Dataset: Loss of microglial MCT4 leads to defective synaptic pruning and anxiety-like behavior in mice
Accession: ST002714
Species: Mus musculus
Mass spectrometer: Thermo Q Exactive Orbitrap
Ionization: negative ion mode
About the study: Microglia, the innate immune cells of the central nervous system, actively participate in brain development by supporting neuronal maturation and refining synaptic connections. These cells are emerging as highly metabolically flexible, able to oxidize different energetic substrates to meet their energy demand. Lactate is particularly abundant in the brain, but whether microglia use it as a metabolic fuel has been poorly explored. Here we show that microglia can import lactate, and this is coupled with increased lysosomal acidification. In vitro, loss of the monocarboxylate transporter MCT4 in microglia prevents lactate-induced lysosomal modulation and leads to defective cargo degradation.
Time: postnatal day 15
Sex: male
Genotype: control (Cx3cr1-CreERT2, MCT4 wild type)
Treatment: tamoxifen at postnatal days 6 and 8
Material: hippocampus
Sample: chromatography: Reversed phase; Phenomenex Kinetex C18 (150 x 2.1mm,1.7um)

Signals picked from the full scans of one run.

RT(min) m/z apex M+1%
3.77 116.927 6.8e6 -
3.77 217.002 2.9e6 6
3.77 123.901 2.2e6 -
3.77 234.975 1.8e6 -
3.77 125.898 1.7e6 3
3.77 235.973 1.3e6 -
3.77 117.927 9.3e5 8
3.77 236.971 7.0e5 -
3.77 163.839 6.0e5 -
3.77 165.836 5.9e5 -
3.77 121.028 2.9e5 7
3.77 156.990 1.7e5 -
3.77 167.833 1.6e5 -
3.77 201.112 1.2e5 -
3.77 192.958 1.2e5 -
3.78 122.968 7.9e6 -
3.78 118.923 2.9e6 -
3.78 200.892 2.9e6 -
3.78 89.023 5.4e5 3
3.78 360.839 5.3e5 26
3.78 123.968 3.9e5 -
3.78 124.965 2.7e5 -
3.78 203.868 2.3e5 -
3.78 165.018 2.3e5 -
3.78 205.866 2.0e5 -
3.78 174.953 1.5e5 -
3.78 160.910 1.3e5 -
3.78 202.890 1.1e5 -
3.78 114.935 2.8e6 2
3.78 276.874 2.3e6 -
3.78 96.959 1.6e6 -
3.78 278.870 1.0e6 -
3.78 180.940 9.0e5 -
3.78 320.880 6.5e5 -
3.78 318.884 4.7e5 -
3.78 277.874 4.5e5 -
3.78 201.892 4.4e5 -
3.78 96.975 4.4e5 -
3.78 103.002 2.8e5 -
3.78 322.876 2.6e5 -
